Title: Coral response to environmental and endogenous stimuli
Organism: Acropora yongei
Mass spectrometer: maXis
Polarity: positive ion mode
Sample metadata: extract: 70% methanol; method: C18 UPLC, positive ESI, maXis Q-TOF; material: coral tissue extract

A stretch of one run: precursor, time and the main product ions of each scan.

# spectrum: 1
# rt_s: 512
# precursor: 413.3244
107.085  29
109.102  39
121.099  44
135.120  38
145.100  32
150.127  33
157.100  47
159.116  42
163.145  31
171.117  57
175.111  100
179.177  34
185.129  28
189.126  32
191.105  42
197.129  30
201.125  43
213.163  27
215.179  24
229.153  43
241.194  32
395.328  58

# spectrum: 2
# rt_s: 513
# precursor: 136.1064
91.051  18
94.078  11
95.081  12
103.054  17
104.050  12
106.062  30
107.029  12
107.070  16
108.084  13
115.053  13
118.066  8
120.080  75
121.090  100
122.090  28
134.095  17

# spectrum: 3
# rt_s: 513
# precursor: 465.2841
93.087  33
109.064  39
126.133  33
127.134  37
137.064  34
151.070  40
159.114  44
161.096  39
167.068  68
177.087  93
177.121  35
178.092  35
242.091  34
313.280  43
319.231  40
357.237  100
375.240  32
404.358  40
417.368  63
418.372  33
445.361  45
463.401  40

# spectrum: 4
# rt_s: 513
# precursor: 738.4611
184.072  11
185.067  9
200.949  17
226.959  9
266.031  9
269.207  14
270.218  9
287.223  13
328.233  10
340.119  9
354.299  9
367.188  10
421.259  9
430.902  9
445.380  10
449.738  9
478.311  9
516.476  10
535.481  10
553.479  100
554.478  36
555.503  11

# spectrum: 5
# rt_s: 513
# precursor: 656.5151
95.084  27
133.109  26
145.045  70
161.103  36
167.061  27
184.072  31
204.120  100
226.963  35
236.093  36
241.175  31
245.222  34
253.101  27
317.119  27
344.685  27
376.224  32
393.191  31
494.238  27
501.275  29
507.345  32
534.468  40
539.458  37
559.362  59

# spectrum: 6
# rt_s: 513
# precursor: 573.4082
155.088  60
181.082  59
200.948  59
201.047  55
207.102  50
213.001  54
232.019  50
233.912  55
294.146  48
310.940  49
336.184  72
399.284  52
401.303  50
427.252  55
446.263  45
503.367  58
504.369  100
505.377  50
507.325  46
570.388  55
571.349  47
571.397  47

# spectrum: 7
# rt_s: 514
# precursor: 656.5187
144.103  71
145.048  54
145.065  56
158.966  63
169.158  77
175.075  56
200.943  61
213.117  61
272.136  60
275.079  61
302.223  51
351.283  54
367.326  53
458.876  60
503.364  73
529.357  51
540.403  57
555.417  55
557.384  54
653.456  100
654.486  77
654.608  55

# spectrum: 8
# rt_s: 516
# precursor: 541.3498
104.990  42
119.087  33
184.070  27
191.105  49
194.088  45
195.095  29
200.951  100
226.945  41
262.270  37
281.133  31
310.910  35
313.272  34
322.212  35
325.090  29
333.221  32
353.330  28
363.275  31
386.978  35
407.310  46
423.232  31
510.732  29
538.623  27

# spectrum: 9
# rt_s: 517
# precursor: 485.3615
117.069  99
124.942  71
124.996  69
137.059  81
181.120  100
184.081  71
189.017  99
215.106  92
262.153  71
315.796  73
351.216  74
355.150  60
367.181  77
383.205  64
409.220  75
421.297  64
422.298  63
424.284  70
447.324  59
450.735  99
465.237  62
483.297  74

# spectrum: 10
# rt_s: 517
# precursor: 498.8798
136.113  21
158.962  19
169.089  14
175.950  18
226.950  100
227.962  15
228.950  14
231.111  14
241.109  18
258.103  20
273.145  14
315.128  16
341.302  16
362.926  27
364.227  17
401.255  19
456.364  17
457.325  12
478.348  16
491.341  19
497.234  16
497.375  20

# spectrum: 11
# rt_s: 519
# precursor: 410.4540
107.052  49
121.069  58
123.081  64
125.096  48
126.971  44
128.110  67
143.084  54
149.132  45
158.966  68
161.134  65
186.217  100
191.006  66
197.133  51
205.077  48
216.258  64
242.279  65
243.289  55
271.238  51
271.316  51
287.198  63
343.202  55
390.333  65

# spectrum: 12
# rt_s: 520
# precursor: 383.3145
119.087  28
121.101  36
133.101  28
135.078  31
149.132  53
151.148  33
159.117  100
161.092  29
171.115  31
173.131  40
183.119  34
185.134  48
188.153  28
198.138  33
199.148  28
200.158  38
211.150  38
247.238  30
254.207  30
255.208  58
272.211  30
365.321  34

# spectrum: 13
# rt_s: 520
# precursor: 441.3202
107.082  81
119.091  73
125.096  82
133.104  94
135.005  82
153.053  73
165.127  79
166.064  92
173.127  100
193.190  79
212.168  89
219.020  79
226.945  71
239.176  84
302.257  87
308.300  75
332.164  89
365.310  90
382.340  92
398.171  76
421.202  79
439.495  86

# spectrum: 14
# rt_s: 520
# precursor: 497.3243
46.900  26
105.104  29
110.106  20
138.028  20
158.964  100
226.953  63
232.993  23
265.103  20
271.276  31
287.127  23
288.224  29
311.137  27
348.256  22
393.274  25
395.226  23
422.797  24
429.472  21
441.199  21
453.345  21
495.185  25
495.345  32
495.584  21

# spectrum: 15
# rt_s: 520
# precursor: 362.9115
95.088  32
119.088  29
136.108  25
149.023  81
150.127  27
151.199  20
158.963  100
161.166  22
183.118  37
184.204  42
203.018  31
211.169  34
226.950  96
259.237  28
279.127  24
294.963  21
305.212  47
306.249  29
343.223  24
351.304  22
353.673  31
361.323  21

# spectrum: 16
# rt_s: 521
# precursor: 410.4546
123.078  83
129.986  52
135.116  100
147.121  54
149.127  65
158.189  48
171.113  50
176.113  60
186.143  66
186.219  71
213.175  59
214.248  53
243.281  62
285.177  60
295.239  60
297.205  51
301.088  54
306.137  73
371.187  59
372.284  54
393.305  50
408.373  57

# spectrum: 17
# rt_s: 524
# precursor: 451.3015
128.951  54
130.968  44
148.052  82
153.092  44
175.141  76
179.047  60
184.075  50
203.924  51
216.055  71
261.145  40
263.153  62
263.204  60
275.115  78
281.165  72
283.158  100
317.116  62
337.196  82
385.244  60
405.311  34
435.337  60
449.336  84
449.384  54

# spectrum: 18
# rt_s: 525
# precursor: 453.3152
145.097  64
147.077  60
147.115  56
151.076  100
154.941  75
191.175  57
195.114  63
216.921  92
221.112  69
239.092  40
279.149  57
287.132  78
295.238  39
306.157  47
318.150  83
341.105  56
357.312  76
371.094  51
433.282  65
438.201  50
451.248  51
451.316  65

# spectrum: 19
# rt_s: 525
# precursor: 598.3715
149.055  78
198.007  78
200.948  95
277.164  73
278.152  70
336.929  78
347.256  73
357.187  72
379.289  100
385.294  78
396.872  66
406.910  81
422.324  73
453.356  98
484.384  72
498.395  91
515.263  80
533.390  73
541.362  64
556.386  77
574.213  69
596.407  72

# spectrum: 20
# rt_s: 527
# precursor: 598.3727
103.076  39
129.993  39
153.121  41
158.966  100
170.123  54
220.935  55
226.957  44
243.946  47
313.039  41
315.130  41
328.879  43
426.327  41
430.264  58
462.317  52
463.209  57
471.325  44
532.355  42
560.779  42
563.327  41
595.409  62
596.373  51
596.595  41

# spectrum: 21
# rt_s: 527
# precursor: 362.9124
90.979  11
91.051  11
95.086  12
101.943  10
103.053  12
104.058  13
104.972  10
105.069  100
106.076  44
107.078  10
110.102  13
114.092  10
123.120  11
142.121  14
149.017  10
158.966  14
181.122  12
226.947  21
235.048  13
256.253  9
331.174  10
360.317  10

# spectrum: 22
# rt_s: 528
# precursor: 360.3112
95.087  6
103.056  4
105.070  100
106.072  20
109.097  8
110.104  6
122.095  28
123.100  11
158.966  10
215.106  5
222.221  5
226.952  6
257.265  5
305.215  5
344.238  4

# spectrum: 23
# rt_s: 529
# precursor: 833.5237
147.075  31
165.096  30
184.074  100
192.140  31
213.076  34
226.953  56
228.956  29
245.200  48
278.250  33
382.302  32
423.318  44
433.344  31
442.337  30
453.326  31
475.348  48
476.351  31
506.395  32
548.365  31
626.896  31
634.573  37
651.285  33
831.600  32

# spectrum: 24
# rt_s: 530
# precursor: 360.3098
103.054  19
104.965  20
105.069  100
106.072  24
115.036  12
122.095  26
134.100  21
158.965  16
216.096  14
229.163  7
231.059  16
254.247  10
256.056  15
296.063  13

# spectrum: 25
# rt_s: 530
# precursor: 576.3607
133.097  66
144.937  60
153.055  86
155.031  81
155.093  73
235.091  81
271.108  64
307.193  90
311.147  76
324.357  89
334.882  77
362.936  73
430.829  64
446.283  63
449.307  63
475.338  63
508.384  67
540.868  63
573.327  63
573.379  100
574.332  80
574.450  61

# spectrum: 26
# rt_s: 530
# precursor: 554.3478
119.086  76
166.092  83
169.200  69
184.077  95
200.947  88
201.041  71
265.959  80
269.097  71
278.259  76
279.016  93
284.891  75
288.923  75
344.211  100
389.316  76
394.315  92
401.274  85
423.309  80
509.259  75
517.412  78
528.095  75
551.339  75
552.350  71

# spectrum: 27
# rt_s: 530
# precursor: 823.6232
184.069  20
185.077  13
199.034  13
286.112  11
313.275  11
336.928  14
353.141  12
355.325  11
379.278  18
382.306  15
419.347  13
421.320  13
423.325  100
424.322  54
441.337  17
442.347  11
443.332  12
451.334  12
687.472  11
756.532  12
765.448  13
765.630  12

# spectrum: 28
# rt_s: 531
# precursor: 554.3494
124.078  66
135.079  65
158.961  63
199.096  91
225.144  70
226.945  61
232.131  70
288.998  59
303.042  72
336.918  71
341.305  63
359.140  59
421.283  66
421.312  100
486.328  82
487.307  61
518.282  62
522.827  80
535.310  96
539.400  77
551.622  72
552.355  67

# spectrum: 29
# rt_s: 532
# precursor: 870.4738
158.966  64
225.112  57
226.945  67
258.112  76
279.110  62
313.096  56
329.172  76
369.350  78
440.317  57
442.877  58
443.252  76
488.873  58
510.299  66
510.371  64
513.861  75
583.404  58
614.377  62
666.421  62
685.492  70
687.511  70
732.509  100
800.476  61

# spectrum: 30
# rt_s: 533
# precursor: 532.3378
107.083  68
194.115  78
200.954  72
215.153  76
262.917  82
297.031  76
304.236  85
307.222  84
379.354  75
380.921  78
386.371  71
397.271  93
423.321  100
443.338  74
449.811  68
462.314  68
466.341  71
489.318  74
494.898  97
515.352  90
530.369  68
530.419  84

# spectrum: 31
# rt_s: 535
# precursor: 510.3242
104.105  64
119.080  64
130.072  55
133.089  58
201.129  69
226.952  52
288.925  64
306.897  53
353.195  60
373.277  53
373.869  99
375.954  52
377.282  54
384.183  74
441.320  69
442.324  55
444.201  69
457.202  80
467.354  100
469.324  57
473.082  52
502.658  76

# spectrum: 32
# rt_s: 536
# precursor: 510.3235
104.111  61
177.106  47
200.954  54
242.850  48
262.256  61
281.142  50
294.949  52
341.305  55
358.141  56
371.146  53
399.244  68
409.219  54
441.347  76
442.337  63
452.350  50
453.338  55
464.344  75
468.345  45
491.380  45
508.359  100
508.534  56
508.568  55

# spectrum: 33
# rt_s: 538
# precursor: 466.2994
123.120  26
125.020  22
128.085  34
136.111  26
156.995  25
173.001  21
194.004  24
194.071  24
262.950  21
329.242  100
330.250  38
343.183  24
362.088  23
397.243  32
399.217  27
407.225  22
409.208  24
425.338  21
445.331  26
446.329  21
447.353  21
464.347  52

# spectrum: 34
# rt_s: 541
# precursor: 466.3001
137.055  67
158.964  46
203.107  78
215.110  55
226.950  100
265.964  57
269.141  52
277.140  60
321.156  71
329.249  76
372.901  46
377.295  44
392.286  59
397.216  51
399.321  51
401.272  70
424.343  45
425.315  60
463.202  44
463.341  76
464.340  79
464.376  54

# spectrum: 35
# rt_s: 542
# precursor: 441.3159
109.065  39
109.102  35
137.134  45
145.064  40
149.127  35
175.112  100
179.074  45
187.098  40
195.137  34
205.122  44
213.129  43
221.111  40
247.237  34
331.266  76
332.256  34
341.309  34
348.097  35
355.251  33
383.321  34
438.506  37
439.366  37
439.510  62

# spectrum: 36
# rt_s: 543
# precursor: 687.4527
128.951  82
169.992  85
205.082  65
205.119  75
273.144  68
277.132  88
301.129  67
313.063  61
321.165  60
330.248  66
336.936  87
338.245  67
367.199  65
447.301  71
448.215  59
469.318  73
531.275  65
655.476  61
684.474  64
684.571  100
685.346  65
685.480  89

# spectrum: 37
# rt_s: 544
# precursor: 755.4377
146.978  13
158.963  12
184.072  10
229.055  16
239.136  11
294.928  12
309.128  13
327.145  10
339.300  10
342.291  12
462.172  13
518.487  18
521.363  12
540.898  13
560.581  13
574.528  14
627.418  11
687.479  100
688.479  30
689.488  13
691.502  11
755.443  17

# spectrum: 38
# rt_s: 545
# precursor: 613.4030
107.964  65
131.084  49
144.155  61
166.059  69
217.054  68
311.190  52
417.912  52
451.305  75
461.265  60
465.309  60
483.357  49
497.304  50
499.357  49
503.336  50
530.858  74
543.473  100
545.293  57
545.372  71
578.449  52
610.436  50
611.394  71
611.440  52

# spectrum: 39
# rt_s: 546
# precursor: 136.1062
91.053  5
94.067  4
103.059  5
104.048  5
106.065  37
107.070  5
116.059  5
118.067  6
120.079  37
120.883  5
121.088  100
121.134  5
122.091  9
134.096  17

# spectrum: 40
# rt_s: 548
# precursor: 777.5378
131.085  33
150.125  24
184.069  100
226.951  23
261.156  25
264.065  28
299.194  24
341.300  24
405.241  30
406.320  29
438.497  30
447.906  24
489.350  25
522.603  27
570.315  23
605.258  27
606.419  25
637.165  25
705.498  23
715.529  31
743.420  28
775.551  58

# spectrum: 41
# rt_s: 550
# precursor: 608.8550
153.129  16
169.105  14
184.073  26
185.100  16
189.170  15
200.951  100
201.960  14
202.959  16
226.949  27
251.129  15
268.940  24
283.265  14
293.168  14
313.272  14
339.290  12
377.294  14
427.282  13
478.352  17
495.368  14
520.374  13
545.369  14
574.379  16

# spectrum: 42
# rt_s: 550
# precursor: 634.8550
105.068  16
125.018  17
157.065  14
158.965  50
175.109  17
181.039  21
200.957  17
210.132  15
226.951  100
227.951  17
229.954  15
254.896  17
277.189  19
285.178  16
294.861  17
294.941  16
362.928  16
393.294  15
478.348  16
495.439  14
531.341  14
632.420  19

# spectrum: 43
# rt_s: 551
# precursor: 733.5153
141.023  7
184.072  16
220.061  7
226.953  11
235.088  9
253.135  8
258.905  8
281.169  8
292.262  7
294.942  7
301.126  8
363.219  7
365.200  10
377.263  9
393.297  100
393.348  9
394.298  17
395.306  26
453.303  7
551.482  8
699.450  7
730.502  10

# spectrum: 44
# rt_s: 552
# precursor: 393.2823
149.024  100
150.028  12
151.029  10
281.173  19
282.175  7

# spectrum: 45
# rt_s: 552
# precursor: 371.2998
101.060  36
101.082  11
102.061  10
109.105  7
111.044  100
112.048  24
129.055  87
129.122  8
130.058  18
130.971  7
131.060  9
147.065  14
185.139  10
324.343  10
369.424  5

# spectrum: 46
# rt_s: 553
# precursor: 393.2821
121.027  6
145.101  4
149.024  100
150.027  22
167.034  7
281.174  5
282.178  4

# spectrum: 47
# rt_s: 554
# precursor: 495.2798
121.102  25
144.938  38
158.961  100
162.872  19
177.093  28
187.112  37
189.064  35
200.954  42
209.087  25
226.957  54
229.128  26
270.890  38
297.148  28
309.102  38
349.257  26
358.143  28
405.337  22
410.228  27
441.292  30
455.339  37
479.259  25
490.782  21

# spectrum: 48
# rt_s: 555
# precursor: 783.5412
184.072  17
185.072  5
225.138  5
277.195  5
336.927  11
378.907  8
391.279  7
391.322  8
392.284  7
393.234  6
393.296  100
394.300  34
395.303  11
413.266  58
414.267  16
415.276  7
514.885  5
555.326  5
599.491  5
715.492  7
724.485  8
766.577  5

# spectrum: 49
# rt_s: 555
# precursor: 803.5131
158.961  38
184.075  35
200.957  17
206.052  17
226.954  49
228.149  17
295.944  16
344.119  17
374.877  17
393.296  33
410.262  19
413.260  100
414.273  35
417.363  16
433.300  17
447.908  18
472.891  21
664.382  20
689.357  20
748.508  20
765.537  20
801.544  23

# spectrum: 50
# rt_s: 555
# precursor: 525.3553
123.043  45
179.071  52
186.084  40
252.877  38
268.327  38
282.170  51
297.181  36
341.356  47
353.194  40
378.903  34
393.301  44
395.336  52
455.353  78
457.345  33
467.346  47
482.206  39
507.268  56
522.345  46
522.603  100
523.455  31
523.587  32
523.594  38

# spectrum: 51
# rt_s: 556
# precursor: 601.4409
124.067  63
158.963  67
186.059  61
190.925  64
195.172  52
226.940  100
263.129  59
275.200  49
279.156  66
305.249  73
311.196  57
401.297  63
416.326  63
437.368  69
463.370  51
484.367  63
485.410  59
515.372  50
536.389  61
537.646  63
552.856  54
565.880  66

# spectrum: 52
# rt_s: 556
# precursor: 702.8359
109.062  16
111.083  13
121.066  17
122.111  15
226.951  100
227.946  14
265.975  14
289.153  14
294.937  36
333.169  15
349.273  13
361.231  13
362.927  20
377.153  14
377.305  32
403.233  15
407.324  13
430.925  14
438.503  14
508.415  16
636.417  14
700.453  14

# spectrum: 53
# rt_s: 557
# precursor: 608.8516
104.109  17
150.126  13
158.963  18
200.952  100
201.108  22
224.881  20
228.946  17
233.072  16
241.057  15
265.978  13
266.163  19
282.889  14
289.139  22
336.924  21
349.250  20
393.296  14
446.892  14
449.906  15
463.348  18
589.460  18
606.370  14
606.449  19

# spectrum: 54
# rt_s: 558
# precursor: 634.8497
158.963  30
174.954  11
180.900  12
193.118  14
226.952  100
227.957  16
266.147  16
277.109  13
282.150  14
293.007  11
294.943  12
323.230  14
325.287  12
360.310  14
361.058  12
364.219  13
364.861  11
369.276  12
391.318  11
430.826  12
604.379  14
631.477  13

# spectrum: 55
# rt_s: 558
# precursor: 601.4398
91.058  31
135.077  31
138.093  32
160.074  44
194.090  33
195.056  33
206.126  35
206.161  38
226.952  100
227.960  39
240.045  33
251.169  44
260.917  31
321.183  31
383.340  30
434.896  31
463.062  35
479.353  37
505.356  35
526.524  31
594.376  33
599.427  75

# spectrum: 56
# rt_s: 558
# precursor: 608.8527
137.131  15
145.100  12
173.131  16
200.950  100
200.993  12
223.133  16
243.089  13
263.195  13
265.174  12
269.937  12
272.851  15
312.933  13
321.265  12
336.924  25
339.264  17
389.301  14
392.280  16
433.354  13
471.347  13
506.278  13
509.390  12
592.446  15

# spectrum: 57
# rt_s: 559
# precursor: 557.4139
140.140  34
155.066  26
165.083  28
193.082  27
200.948  100
208.126  28
216.913  28
261.139  34
321.204  35
394.300  25
441.503  33
460.342  31
473.297  25
486.336  27
489.303  44
489.375  44
524.321  32
524.353  36
527.497  24
554.875  30
555.218  26
555.377  44

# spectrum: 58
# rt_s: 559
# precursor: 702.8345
115.013  9
158.964  13
179.097  10
184.077  16
200.953  28
226.950  100
227.952  11
268.171  10
294.938  26
325.125  10
326.109  9
336.924  11
362.924  52
385.158  11
389.140  10
393.293  12
424.111  12
430.910  10
514.406  12
555.865  13
556.888  11
557.363  11

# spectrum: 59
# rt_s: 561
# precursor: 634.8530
90.977  14
109.064  9
135.118  12
144.987  13
146.079  9
150.129  11
158.963  17
184.077  12
226.949  100
227.953  16
233.117  10
294.937  18
362.929  27
378.255  9
419.324  10
467.362  13
564.290  9
567.390  11
591.026  9
622.401  10
631.411  10
632.427  18

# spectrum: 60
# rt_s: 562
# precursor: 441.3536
97.063  70
97.100  64
107.085  75
109.100  75
121.099  74
123.120  66
133.102  86
135.118  61
161.098  73
163.113  67
175.030  65
177.167  67
212.148  62
214.251  65
225.156  66
269.189  60
287.201  72
311.232  67
325.248  100
423.360  91
438.501  97
439.501  72
